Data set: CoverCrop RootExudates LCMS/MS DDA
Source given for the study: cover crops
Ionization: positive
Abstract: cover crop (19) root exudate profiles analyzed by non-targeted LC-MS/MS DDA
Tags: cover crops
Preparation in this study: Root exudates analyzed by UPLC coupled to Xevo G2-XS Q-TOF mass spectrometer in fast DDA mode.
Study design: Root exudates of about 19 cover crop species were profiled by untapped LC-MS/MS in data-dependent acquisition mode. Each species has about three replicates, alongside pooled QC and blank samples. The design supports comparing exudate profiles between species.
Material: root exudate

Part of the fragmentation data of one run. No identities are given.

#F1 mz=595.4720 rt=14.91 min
217.144 Th / 488; 251.157 Th / 604; 292.183 Th / 511; 296.243 Th / 465; 365.133 Th / 441; 449.321 Th / 697; 465.280 Th / 790; 555.450 Th / 999; 567.327 Th / 534

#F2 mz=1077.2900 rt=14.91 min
245.065 Th / 599; 377.096 Th / 599; 512.698 Th / 666; 617.040 Th / 633; 664.504 Th / 699; 774.264 Th / 999; 821.777 Th / 599

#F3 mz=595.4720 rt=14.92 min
199.130 Th / 967; 241.160 Th / 644; 245.235 Th / 999; 282.061 Th / 774; 283.093 Th / 806; 301.077 Th / 838; 460.952 Th / 580; 493.323 Th / 612; 505.288 Th / 676; 511.255 Th / 999; 554.966 Th / 580

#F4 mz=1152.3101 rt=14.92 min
355.072 Th / 545; 359.041 Th / 605; 373.111 Th / 999; 374.104 Th / 545; 446.128 Th / 757; 661.901 Th / 575; 774.627 Th / 696; 829.359 Th / 575; 837.239 Th / 545; 912.336 Th / 939; 1106.155 Th / 666; 1131.411 Th / 787

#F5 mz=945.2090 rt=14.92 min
454.448 Th / 25; 487.146 Th / 25; 616.934 Th / 27; 676.844 Th / 31; 711.652 Th / 46; 806.249 Th / 28; 814.344 Th / 43; 839.585 Th / 25; 853.770 Th / 36; 859.590 Th / 32; 864.966 Th / 42; 922.256 Th / 46; 945.208 Th / 999

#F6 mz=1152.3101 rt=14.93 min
74.961 Th / 724; 263.201 Th / 599; 283.056 Th / 624; 432.102 Th / 649; 463.841 Th / 450; 556.371 Th / 475; 565.033 Th / 699; 602.128 Th / 450; 704.204 Th / 674; 764.936 Th / 799; 825.299 Th / 999; 833.728 Th / 699; 849.537 Th / 524; 870.753 Th / 574; 884.606 Th / 699; 895.939 Th / 450; 896.221 Th / 450; 903.116 Th / 549; 932.008 Th / 500; 986.674 Th / 699; 1068.925 Th / 549; 1130.154 Th / 475; 1137.933 Th / 500

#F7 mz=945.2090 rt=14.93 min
70.031 Th / 117; 343.791 Th / 67; 357.845 Th / 117; 564.837 Th / 72; 567.376 Th / 34; 594.338 Th / 32; 674.540 Th / 64; 727.719 Th / 42; 760.603 Th / 41; 796.945 Th / 37; 860.668 Th / 42; 945.205 Th / 999

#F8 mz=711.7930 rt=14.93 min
364.111 Th / 999; 373.275 Th / 701; 379.178 Th / 383; 405.238 Th / 489; 417.078 Th / 447; 474.254 Th / 383; 546.351 Th / 532; 563.922 Th / 383; 649.564 Th / 383; 669.529 Th / 404; 675.544 Th / 383; 695.558 Th / 383

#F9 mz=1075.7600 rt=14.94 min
277.075 Th / 97; 372.108 Th / 77; 505.108 Th / 117; 615.543 Th / 94; 788.157 Th / 184; 826.982 Th / 60; 904.960 Th / 77; 933.211 Th / 60; 1030.718 Th / 101; 1075.745 Th / 999

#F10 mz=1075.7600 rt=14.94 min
206.922 Th / 389; 308.120 Th / 370; 357.073 Th / 352; 504.103 Th / 389; 554.378 Th / 999; 609.424 Th / 926; 689.658 Th / 426; 819.509 Th / 444; 1017.073 Th / 500

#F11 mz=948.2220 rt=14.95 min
367.217 Th / 999; 457.350 Th / 513; 516.901 Th / 540; 631.020 Th / 486; 691.002 Th / 513; 885.684 Th / 486; 906.980 Th / 540

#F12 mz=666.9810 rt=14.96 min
243.936 Th / 677; 259.139 Th / 935; 327.125 Th / 612; 330.986 Th / 580; 339.150 Th / 999; 359.207 Th / 645; 376.338 Th / 838; 436.918 Th / 580; 473.175 Th / 677

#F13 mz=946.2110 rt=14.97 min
522.886 Th / 88; 707.557 Th / 85; 842.782 Th / 59; 853.547 Th / 59; 879.070 Th / 62; 932.895 Th / 82; 946.203 Th / 999

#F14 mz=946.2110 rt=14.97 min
249.073 Th / 60; 467.975 Th / 45; 589.776 Th / 53; 631.997 Th / 161; 654.963 Th / 50; 858.270 Th / 60; 946.211 Th / 999

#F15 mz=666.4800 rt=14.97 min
156.955 Th / 999; 250.896 Th / 404; 266.982 Th / 765; 331.068 Th / 765; 426.034 Th / 446; 430.093 Th / 531; 440.839 Th / 468; 544.968 Th / 658; 556.342 Th / 468; 566.924 Th / 446; 594.533 Th / 425; 620.475 Th / 680

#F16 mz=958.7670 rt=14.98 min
59.060 Th / 68; 855.150 Th / 49; 915.095 Th / 46; 922.619 Th / 49; 931.640 Th / 90; 936.606 Th / 44; 941.442 Th / 58; 958.767 Th / 999

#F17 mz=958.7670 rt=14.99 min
300.194 Th / 51; 332.904 Th / 56; 565.396 Th / 105; 649.893 Th / 54; 707.996 Th / 62; 711.319 Th / 98; 732.110 Th / 85; 757.385 Th / 51; 769.159 Th / 54; 837.606 Th / 46; 854.614 Th / 64; 942.246 Th / 46; 958.759 Th / 999

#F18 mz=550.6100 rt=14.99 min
104.997 Th / 999; 242.960 Th / 473; 322.306 Th / 500; 469.001 Th / 500; 509.321 Th / 526

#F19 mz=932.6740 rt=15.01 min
328.122 Th / 434; 346.894 Th / 275; 401.221 Th / 883; 422.131 Th / 319; 427.415 Th / 333; 581.340 Th / 333; 678.310 Th / 304; 704.523 Th / 348; 730.836 Th / 304; 879.757 Th / 999; 880.757 Th / 362

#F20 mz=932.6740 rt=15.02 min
115.080 Th / 564; 381.016 Th / 532; 414.318 Th / 532; 414.956 Th / 999; 515.055 Th / 580; 527.777 Th / 290; 771.674 Th / 354; 774.599 Th / 322; 834.534 Th / 354; 856.926 Th / 290; 864.661 Th / 322; 879.737 Th / 435

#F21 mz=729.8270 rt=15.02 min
115.073 Th / 645; 221.087 Th / 677; 239.092 Th / 612; 260.137 Th / 902; 326.078 Th / 741; 406.949 Th / 966; 518.987 Th / 966; 608.964 Th / 806; 627.397 Th / 806; 629.200 Th / 806; 645.400 Th / 645; 670.491 Th / 580; 693.540 Th / 999

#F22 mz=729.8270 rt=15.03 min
133.112 Th / 970; 175.090 Th / 628; 188.114 Th / 856; 232.022 Th / 714; 365.957 Th / 514; 387.250 Th / 571; 438.287 Th / 542; 535.248 Th / 514; 595.138 Th / 599; 668.865 Th / 571; 680.461 Th / 599; 689.479 Th / 999; 712.529 Th / 542

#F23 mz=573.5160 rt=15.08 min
255.221 Th / 393; 265.112 Th / 253; 267.942 Th / 281; 280.951 Th / 267; 299.133 Th / 337; 304.194 Th / 295; 396.873 Th / 253; 415.245 Th / 337; 533.443 Th / 267; 533.461 Th / 999

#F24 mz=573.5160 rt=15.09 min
227.084 Th / 279; 256.264 Th / 201; 286.028 Th / 201; 296.208 Th / 479; 305.062 Th / 212; 349.659 Th / 223; 421.056 Th / 201; 472.320 Th / 312; 501.353 Th / 223; 513.399 Th / 201; 533.439 Th / 212; 533.468 Th / 999

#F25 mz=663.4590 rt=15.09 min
283.299 Th / 48; 341.022 Th / 85; 359.210 Th / 48; 365.871 Th / 48; 371.234 Th / 48; 473.355 Th / 59; 545.322 Th / 51; 551.321 Th / 117; 582.947 Th / 53; 623.283 Th / 48; 663.468 Th / 999

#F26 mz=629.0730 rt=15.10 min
211.102 Th / 428; 221.141 Th / 286; 244.034 Th / 488; 289.113 Th / 535; 301.072 Th / 214; 372.171 Th / 250; 560.224 Th / 999

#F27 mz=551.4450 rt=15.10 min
155.965 Th / 549; 203.063 Th / 705; 229.141 Th / 431; 276.082 Th / 372; 282.281 Th / 431; 296.286 Th / 588; 296.301 Th / 999; 299.314 Th / 607; 313.317 Th / 353; 314.320 Th / 470; 335.211 Th / 411; 496.274 Th / 353; 511.327 Th / 353

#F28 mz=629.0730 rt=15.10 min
133.087 Th / 636; 547.966 Th / 999; 563.979 Th / 636; 591.467 Th / 575

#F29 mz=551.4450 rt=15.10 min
107.965 Th / 475; 245.077 Th / 244; 251.069 Th / 304; 282.277 Th / 256; 296.304 Th / 999; 313.321 Th / 219; 327.338 Th / 219; 334.143 Th / 244; 337.120 Th / 524; 383.187 Th / 426; 421.198 Th / 219; 513.458 Th / 219; 515.323 Th / 219

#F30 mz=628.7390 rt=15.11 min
133.089 Th / 328; 134.089 Th / 172; 400.088 Th / 328; 482.022 Th / 213; 508.941 Th / 156; 548.040 Th / 271; 568.296 Th / 205; 585.223 Th / 180; 588.537 Th / 148; 624.081 Th / 205; 628.741 Th / 999

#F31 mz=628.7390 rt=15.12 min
166.090 Th / 617; 181.193 Th / 793; 189.050 Th / 529; 197.226 Th / 558; 223.102 Th / 558; 241.159 Th / 646; 309.130 Th / 705; 444.160 Th / 617; 471.174 Th / 999; 610.274 Th / 617; 626.145 Th / 558

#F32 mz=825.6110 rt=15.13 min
233.173 Th / 268; 309.876 Th / 145; 337.371 Th / 130; 369.360 Th / 188; 399.854 Th / 130; 401.216 Th / 152; 453.466 Th / 174; 488.835 Th / 138; 524.943 Th / 138; 629.433 Th / 181; 677.064 Th / 152; 680.422 Th / 167; 740.455 Th / 152; 786.574 Th / 167; 787.545 Th / 145; 825.600 Th / 999

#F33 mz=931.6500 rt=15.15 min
406.191 Th / 56; 423.123 Th / 44; 497.338 Th / 36; 571.281 Th / 42; 629.087 Th / 42; 788.951 Th / 78; 817.023 Th / 74; 821.781 Th / 58; 886.746 Th / 46; 895.874 Th / 70; 897.875 Th / 36; 931.643 Th / 999

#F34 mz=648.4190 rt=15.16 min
231.100 Th / 51; 255.230 Th / 68; 270.254 Th / 51; 289.977 Th / 51; 360.206 Th / 116; 432.245 Th / 59; 575.318 Th / 65; 648.428 Th / 999

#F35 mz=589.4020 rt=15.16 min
130.960 Th / 228; 217.988 Th / 213; 245.036 Th / 259; 249.097 Th / 145; 362.891 Th / 160; 364.273 Th / 152; 508.995 Th / 190; 533.449 Th / 190; 554.364 Th / 190; 589.395 Th / 999

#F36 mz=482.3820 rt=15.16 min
81.029 Th / 52; 90.065 Th / 66; 133.085 Th / 138; 133.098 Th / 290; 177.109 Th / 112; 238.143 Th / 52; 281.163 Th / 52; 283.176 Th / 60; 313.157 Th / 52; 315.160 Th / 66; 329.130 Th / 69; 383.226 Th / 190; 393.224 Th / 141; 409.222 Th / 86; 441.299 Th / 999; 441.338 Th / 55; 442.312 Th / 69

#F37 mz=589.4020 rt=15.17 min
277.929 Th / 208; 309.185 Th / 208; 332.099 Th / 229; 409.274 Th / 312; 438.286 Th / 717; 506.951 Th / 187; 569.859 Th / 260; 589.408 Th / 999

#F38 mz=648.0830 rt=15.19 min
124.114 Th / 605; 183.029 Th / 999; 227.095 Th / 575; 283.265 Th / 847; 323.188 Th / 999; 512.878 Th / 908; 611.512 Th / 605; 630.604 Th / 757

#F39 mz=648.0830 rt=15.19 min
260.205 Th / 144; 329.192 Th / 144; 365.274 Th / 187; 392.887 Th / 166; 463.900 Th / 144; 478.127 Th / 317; 517.691 Th / 144; 546.336 Th / 158; 548.253 Th / 194; 564.183 Th / 137; 564.940 Th / 173; 641.444 Th / 144; 648.089 Th / 999

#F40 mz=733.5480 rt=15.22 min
271.050 Th / 500; 417.134 Th / 526; 525.842 Th / 473; 576.939 Th / 999; 615.347 Th / 736
